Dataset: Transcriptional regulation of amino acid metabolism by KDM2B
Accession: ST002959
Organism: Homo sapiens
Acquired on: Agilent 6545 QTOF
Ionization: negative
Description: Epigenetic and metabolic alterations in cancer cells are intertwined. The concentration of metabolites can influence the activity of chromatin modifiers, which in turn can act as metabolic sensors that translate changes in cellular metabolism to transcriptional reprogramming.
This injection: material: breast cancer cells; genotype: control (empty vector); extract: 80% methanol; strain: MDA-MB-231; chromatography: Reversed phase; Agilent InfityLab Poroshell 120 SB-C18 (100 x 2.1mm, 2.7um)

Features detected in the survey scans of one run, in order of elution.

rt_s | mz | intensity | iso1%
844 | 503.0154 | 1.1e5 | -
844 | 362.9880 | 6.6e4 | -
845 | 419.0326 | 8.7e4 | -
846 | 416.9979 | 9.5e4 | -
846 | 595.0217 | 7.4e4 | -
846 | 393.0160 | 6.2e4 | -
846 | 609.0204 | 5.1e4 | -
846 | 493.0110 | 1.0e5 | -
846 | 567.0273 | 8.0e4 | -
846 | 383.0145 | 6.6e4 | -
847 | 160.9754 | 5.4e4 | -
847 | 507.0279 | 8.1e4 | -
847 | 541.0300 | 7.8e4 | -
847 | 621.0384 | 4.8e4 | -
848 | 585.0182 | 7.4e4 | -
848 | 607.0607 | 5.3e4 | -
848 | 385.0108 | 7.0e4 | -
848 | 356.9798 | 7.0e4 | -
848 | 162.9814 | 6.9e4 | -
849 | 265.1419 | 1.1e5 | -
849 | 427.0202 | 7.1e4 | -
850 | 346.1770 | 1.3e5 | -
850 | 429.0172 | 8.2e4 | -
850 | 287.0392 | 4.7e4 | -
850 | 709.0311 | 4.0e4 | -
851 | 424.1187 | 2.6e5 | 28
851 | 555.0069 | 1.5e5 | -
851 | 517.0116 | 1.2e5 | -
851 | 354.9999 | 1.1e5 | -
851 | 563.0330 | 1.0e5 | -
851 | 394.9948 | 6.9e4 | -
851 | 571.0404 | 6.3e4 | -
851 | 470.1242 | 5.6e4 | -
851 | 625.0527 | 5.6e4 | -
851 | 689.0241 | 3.7e4 | -
851 | 601.0301 | 1.6e5 | -
851 | 513.0366 | 1.0e5 | -
851 | 416.9979 | 9.0e4 | 18
851 | 263.1648 | 7.9e4 | -
851 | 381.0170 | 6.7e4 | -
851 | 333.0375 | 6.3e4 | -
851 | 244.9849 | 6.2e4 | -
851 | 363.0066 | 5.5e4 | -
851 | 639.0284 | 4.1e4 | -
852 | 565.0501 | 1.2e5 | -
852 | 525.0174 | 9.4e4 | -
852 | 557.0244 | 8.0e4 | 21
853 | 583.0410 | 1.7e5 | -
853 | 419.0133 | 9.2e4 | 19
853 | 285.2070 | 8.0e4 | -
854 | 569.0238 | 1.9e5 | -
854 | 597.0177 | 1.3e5 | 27
854 | 535.0219 | 8.7e4 | -
854 | 194.0295 | 6.6e4 | -
854 | 300.9916 | 4.9e4 | -
854 | 329.1969 | 3.9e4 | -
854 | 297.1165 | 2.1e5 | 23
854 | 303.0562 | 8.0e4 | -
854 | 593.0446 | 7.8e4 | -
854 | 691.0429 | 4.0e4 | -
855 | 356.9982 | 5.7e4 | -
855 | 657.0595 | 5.5e4 | -
855 | 201.0219 | 4.0e4 | -
855 | 643.0420 | 7.4e4 | -
855 | 595.0215 | 7.3e4 | -
855 | 365.0237 | 4.8e4 | -
855 | 623.0352 | 4.7e4 | -
855 | 301.1662 | 4.1e4 | -
856 | 553.0124 | 7.9e4 | -
856 | 459.2024 | 7.7e4 | -
856 | 287.2232 | 1.1e5 | 16
856 | 449.0048 | 8.5e4 | -
857 | 565.0491 | 1.2e5 | -
857 | 451.0387 | 9.1e4 | -
857 | 433.0106 | 9.0e4 | -
857 | 392.9977 | 8.1e4 | -
857 | 427.0016 | 7.7e4 | -
857 | 541.0299 | 7.5e4 | -
857 | 603.0077 | 5.8e4 | -
857 | 324.9913 | 3.9e4 | -
857 | 645.0388 | 3.8e4 | -
858 | 457.0104 | 1.0e5 | 16
858 | 513.0180 | 9.4e4 | -
858 | 428.9983 | 7.5e4 | -
858 | 635.0143 | 4.8e4 | -
858 | 293.0687 | 4.5e4 | -
858 | 629.0254 | 1.0e5 | -
858 | 328.1669 | 3.8e4 | -
858 | 453.2866 | 1.4e5 | 31
858 | 339.1631 | 1.3e5 | 24
858 | 599.0153 | 7.4e4 | -
858 | 380.9976 | 5.3e4 | -
859 | 575.0153 | 6.7e4 | -
859 | 607.0610 | 4.8e4 | -
859 | 314.9881 | 3.8e4 | -
860 | 201.1491 | 2.0e5 | 14
860 | 559.0218 | 9.3e4 | -
860 | 545.0417 | 8.4e4 | 21
860 | 591.0281 | 6.6e4 | -
860 | 301.2022 | 3.9e4 | -
861 | 513.0355 | 8.5e4 | -
861 | 577.0121 | 6.9e4 | -
861 | 595.0419 | 6.8e4 | -
861 | 539.0330 | 6.2e4 | -
861 | 259.1916 | 5.0e4 | -
861 | 641.0248 | 4.5e4 | -
861 | 567.0075 | 9.9e4 | -
861 | 227.1647 | 8.3e4 | -
861 | 589.0317 | 7.0e4 | -
861 | 677.0249 | 4.6e4 | -
861 | 269.0053 | 4.0e4 | -
862 | 549.0171 | 1.1e5 | -
862 | 451.0022 | 8.9e4 | -
862 | 395.2443 | 8.6e4 | 28
862 | 673.0518 | 4.2e4 | -
863 | 289.0732 | 7.8e4 | -
863 | 189.9307 | 7.2e4 | -
863 | 617.0259 | 6.1e4 | -
863 | 649.0325 | 4.6e4 | -
863 | 173.1172 | 1.6e5 | -
863 | 521.0052 | 9.0e4 | 18
863 | 283.1914 | 6.8e4 | -
864 | 349.0560 | 7.3e4 | -
864 | 333.0374 | 5.4e4 | -
864 | 495.0073 | 8.0e4 | -
865 | 577.0304 | 6.7e4 | -
865 | 507.0074 | 6.7e4 | -
865 | 357.2282 | 5.4e4 | -
865 | 301.1211 | 4.7e4 | -
865 | 623.0352 | 4.3e4 | -
865 | 571.0406 | 5.3e4 | -
865 | 645.0171 | 3.7e4 | -
866 | 540.9916 | 6.7e4 | -
866 | 607.0611 | 4.7e4 | -
866 | 447.1347 | 1.2e5 | 23
866 | 390.2395 | 1.2e5 | 26
866 | 465.0178 | 9.3e4 | -
866 | 241.1445 | 5.0e4 | -
866 | 331.2489 | 4.2e4 | -
866 | 376.9852 | 4.0e4 | -
867 | 453.2867 | 2.3e5 | 32
867 | 291.1601 | 5.8e4 | -
868 | 285.2070 | 1.5e5 | 18
868 | 545.0416 | 8.2e4 | -
868 | 229.1805 | 6.1e4 | -
868 | 311.2232 | 5.7e4 | -
868 | 160.9754 | 4.3e4 | -
869 | 327.1640 | 1.3e5 | -
869 | 521.0043 | 8.5e4 | -
869 | 249.1493 | 6.2e4 | -
869 | 361.0100 | 4.9e4 | -
869 | 251.9687 | 4.1e4 | -
869 | 729.0174 | 4.2e4 | -
869 | 213.1493 | 4.2e4 | -
870 | 615.0482 | 1.0e5 | -
870 | 513.0180 | 8.5e4 | -
870 | 503.0138 | 8.4e4 | -
870 | 572.9992 | 8.1e4 | -
870 | 415.0203 | 5.4e4 | -
870 | 430.9943 | 7.8e4 | -
870 | 293.1399 | 6.4e4 | -
871 | 351.1816 | 7.2e4 | 21
871 | 661.0320 | 7.1e4 | -
871 | 432.9919 | 7.1e4 | -
871 | 439.0200 | 6.4e4 | -
871 | 591.0281 | 5.9e4 | -
871 | 360.9906 | 4.6e4 | -
871 | 329.1969 | 7.6e4 | -
872 | 289.0870 | 1.8e5 | -
873 | 407.0780 | 1.4e5 | 23
873 | 543.0260 | 6.8e4 | -
873 | 645.0384 | 5.5e4 | -
873 | 377.0045 | 4.3e4 | -
873 | 581.0233 | 9.7e4 | -
873 | 501.0369 | 9.4e4 | -
873 | 605.0041 | 9.2e4 | -
873 | 475.0011 | 7.4e4 | -
873 | 635.0141 | 6.1e4 | -
873 | 380.9980 | 4.7e4 | -
874 | 454.1000 | 1.2e5 | -
874 | 495.0073 | 1.0e5 | 18
874 | 507.0076 | 7.6e4 | -
874 | 693.0389 | 7.1e4 | 21
874 | 394.2960 | 5.5e4 | -
874 | 238.0716 | 4.9e4 | -
874 | 229.1440 | 4.8e4 | -
874 | 671.0350 | 4.8e4 | -
874 | 300.9913 | 4.1e4 | -
875 | 455.0971 | 2.4e5 | 24
875 | 417.0591 | 2.1e5 | 24
875 | 179.0135 | 1.8e5 | -
875 | 301.2022 | 1.4e5 | -
875 | 411.0895 | 1.2e5 | 20
875 | 371.0538 | 6.3e4 | -
875 | 333.0806 | 5.4e4 | -
875 | 286.9969 | 4.6e4 | -
876 | 587.0135 | 1.6e5 | -
876 | 535.0020 | 7.4e4 | -
876 | 255.1963 | 7.2e4 | -
876 | 697.0494 | 6.7e4 | -
876 | 463.0202 | 6.4e4 | -
876 | 699.0284 | 3.8e4 | -
877 | 633.0370 | 1.1e5 | -
877 | 613.0317 | 7.3e4 | -
877 | 679.0207 | 7.0e4 | -
877 | 428.9982 | 6.3e4 | -
877 | 675.0494 | 5.9e4 | -
877 | 639.0280 | 5.2e4 | -
877 | 641.0246 | 4.3e4 | -
877 | 439.0012 | 6.9e4 | -
877 | 464.3025 | 6.1e4 | 28
877 | 315.1817 | 5.9e4 | -
879 | 279.0534 | 1.1e5 | -
879 | 282.9814 | 6.0e4 | -
879 | 458.9899 | 5.3e4 | -
879 | 371.0148 | 4.2e4 | -
879 | 535.0205 | 8.5e4 | -
880 | 455.0147 | 1.0e5 | -
880 | 160.9753 | 4.5e4 | -
880 | 287.0392 | 4.1e4 | -
880 | 507.0256 | 6.1e4 | -
880 | 396.9915 | 5.0e4 | -
880 | 415.0208 | 4.9e4 | -
880 | 348.0598 | 4.5e4 | -
880 | 342.1824 | 3.8e4 | -
881 | 416.9980 | 7.2e4 | -
881 | 647.0134 | 6.5e4 | -
881 | 470.9890 | 5.5e4 | -
881 | 406.9951 | 4.7e4 | -
881 | 185.0059 | 4.4e4 | -
882 | 341.1790 | 1.8e5 | -
882 | 464.9988 | 7.5e4 | -
882 | 189.9307 | 6.7e4 | -
882 | 627.0486 | 4.5e4 | -
882 | 423.2397 | 7.0e4 | -
882 | 463.0012 | 5.9e4 | -
883 | 313.2390 | 1.1e5 | 22
883 | 287.2232 | 9.6e4 | -
883 | 509.0050 | 6.7e4 | -
883 | 397.1086 | 6.6e4 | 34
883 | 353.1356 | 6.1e4 | -
883 | 543.0265 | 7.9e4 | -
883 | 507.0070 | 6.1e4 | -
885 | 619.0205 | 1.4e5 | -
885 | 651.0284 | 8.9e4 | 26
885 | 683.0330 | 8.1e4 | -
885 | 595.0421 | 6.5e4 | -
886 | 375.0064 | 3.7e4 | -
887 | 647.0133 | 8.3e4 | -
887 | 637.0117 | 9.4e4 | 18
887 | 565.0494 | 8.7e4 | -
887 | 665.0441 | 7.8e4 | -
887 | 335.0727 | 5.8e4 | -
887 | 352.9851 | 4.1e4 | -
887 | 677.0455 | 4.0e4 | -
888 | 283.1915 | 1.3e5 | 21
888 | 599.0152 | 8.2e4 | -
888 | 561.0361 | 7.2e4 | 32
888 | 725.0436 | 5.4e4 | -
888 | 329.1969 | 5.2e4 | -
888 | 395.0132 | 3.7e4 | -
889 | 561.0172 | 6.7e4 | -
889 | 571.0211 | 6.2e4 | -
889 | 539.0150 | 6.0e4 | -
889 | 377.0040 | 4.1e4 | -
889 | 287.1216 | 2.3e5 | -
889 | 477.0171 | 5.5e4 | -
889 | 415.0211 | 4.4e4 | -
889 | 623.0352 | 4.1e4 | -
890 | 357.2280 | 2.1e5 | 25
890 | 437.0229 | 8.0e4 | -
890 | 545.0054 | 7.0e4 | -
890 | 541.0118 | 6.0e4 | -
890 | 729.0165 | 4.4e4 | -
890 | 411.0073 | 5.5e4 | -
890 | 201.1490 | 4.6e4 | -
891 | 285.2070 | 9.9e4 | 21
892 | 531.0075 | 7.1e4 | -
892 | 343.2129 | 5.3e4 | 27
892 | 647.0553 | 7.1e4 | -
892 | 286.9967 | 4.4e4 | -
893 | 497.0241 | 5.9e4 | -
893 | 315.0275 | 3.8e4 | -
894 | 509.0050 | 7.0e4 | -
894 | 715.0409 | 6.8e4 | -
894 | 607.0200 | 6.2e4 | -
894 | 711.0275 | 6.1e4 | -
894 | 540.9921 | 5.1e4 | -
894 | 385.0112 | 4.4e4 | -
894 | 565.0118 | 9.1e4 | -
894 | 547.0022 | 6.5e4 | -
894 | 431.0149 | 5.8e4 | -
894 | 625.0319 | 5.0e4 | -
894 | 215.1648 | 3.8e4 | -
895 | 367.0023 | 3.9e4 | -
896 | 475.0011 | 6.0e4 | -
896 | 622.9941 | 3.8e4 | -
896 | 654.9999 | 5.6e4 | -
896 | 627.0490 | 4.4e4 | -
897 | 393.0981 | 9.8e4 | 25
897 | 466.9954 | 5.3e4 | -
897 | 621.0366 | 4.6e4 | -
897 | 333.0790 | 1.0e5 | -
897 | 463.0212 | 5.0e4 | -
897 | 470.9891 | 4.6e4 | -
898 | 565.0495 | 7.2e4 | -
898 | 377.2577 | 6.1e4 | -
898 | 467.0145 | 5.9e4 | -
898 | 679.0595 | 5.9e4 | -
899 | 593.0252 | 5.3e4 | -
899 | 669.0163 | 7.6e4 | -
899 | 533.0046 | 6.1e4 | -
899 | 497.0054 | 5.6e4 | -
899 | 681.0163 | 4.2e4 | -
899 | 657.0600 | 4.1e4 | -
900 | 285.1259 | 2.5e5 | -
900 | 477.0172 | 4.1e4 | -
901 | 343.1587 | 4.1e4 | -
901 | 729.0181 | 4.8e4 | -
902 | 419.0319 | 4.7e4 | -
902 | 489.0167 | 4.7e4 | -
902 | 639.0268 | 4.5e4 | -
902 | 561.0172 | 6.9e4 | -
902 | 733.0288 | 6.1e4 | -
902 | 471.0079 | 5.2e4 | -
902 | 543.0076 | 5.0e4 | -
902 | 687.0051 | 5.0e4 | -
902 | 353.1798 | 4.7e4 | 36
902 | 571.0023 | 4.5e4 | -
902 | 459.0088 | 4.2e4 | -
902 | 707.0545 | 4.0e4 | -
903 | 341.1790 | 1.1e5 | 25
903 | 563.0147 | 5.3e4 | -
903 | 488.9991 | 4.9e4 | -
903 | 315.1817 | 4.7e4 | -
903 | 162.9814 | 6.7e4 | -
903 | 631.0214 | 5.9e4 | -
903 | 511.0015 | 5.6e4 | -
903 | 495.0282 | 4.8e4 | -
903 | 241.1810 | 4.7e4 | -
903 | 287.0674 | 4.5e4 | -
904 | 287.2232 | 7.5e4 | -
904 | 547.0022 | 6.0e4 | -
904 | 477.0177 | 4.4e4 | -
905 | 184.9831 | 4.0e4 | -
905 | 161.0443 | 4.4e4 | -
905 | 571.0218 | 4.7e4 | -
906 | 311.1321 | 1.1e5 | 16
906 | 679.0210 | 5.9e4 | -
906 | 418.9957 | 4.3e4 | -
906 | 775.0410 | 3.9e4 | -
906 | 761.0246 | 3.8e4 | -
906 | 189.9307 | 7.5e4 | -
906 | 533.0238 | 5.3e4 | -
906 | 535.0207 | 5.1e4 | -
906 | 379.0010 | 4.6e4 | -
906 | 617.0030 | 4.4e4 | -
906 | 765.0360 | 4.2e4 | -
907 | 345.1690 | 8.3e4 | -
907 | 423.1116 | 5.2e4 | -
907 | 663.0288 | 5.2e4 | -
907 | 502.9951 | 4.8e4 | -
907 | 463.0012 | 4.6e4 | -
907 | 747.0456 | 4.5e4 | -
907 | 173.0269 | 1.5e5 | -
907 | 285.2070 | 1.2e5 | 23
907 | 447.0268 | 4.5e4 | -
907 | 273.1270 | 3.8e4 | -
908 | 215.1648 | 2.8e5 | 16
908 | 483.1085 | 7.1e4 | 36
908 | 701.0219 | 6.5e4 | -
908 | 419.0322 | 5.0e4 | -
908 | 351.1848 | 5.0e4 | -
908 | 719.0130 | 4.5e4 | -
909 | 483.0079 | 6.2e4 | -
909 | 584.9988 | 4.8e4 | -
909 | 497.0239 | 4.7e4 | -
909 | 348.0598 | 4.5e4 | -
909 | 743.0352 | 4.1e4 | -
909 | 343.2128 | 2.5e5 | 21
909 | 533.0051 | 5.6e4 | -
909 | 695.0344 | 4.4e4 | -
909 | 415.0019 | 4.0e4 | -
909 | 729.0542 | 3.7e4 | -
910 | 243.1962 | 1.5e5 | 19
910 | 278.0516 | 5.5e4 | -
910 | 385.0109 | 4.0e4 | -
911 | 233.1545 | 3.4e5 | 16
911 | 541.0117 | 5.2e4 | -
911 | 284.2230 | 4.1e4 | -
912 | 461.0794 | 2.4e5 | 24
912 | 493.0911 | 2.2e5 | 26
912 | 447.0855 | 1.8e5 | 27
912 | 525.0296 | 1.7e5 | 35
912 | 539.1138 | 8.6e4 | 23
912 | 615.0076 | 6.5e4 | -
912 | 538.1169 | 6.0e4 | -
912 | 469.1106 | 5.8e4 | 32
912 | 381.1069 | 5.8e4 | -
912 | 851.2135 | 4.5e4 | -
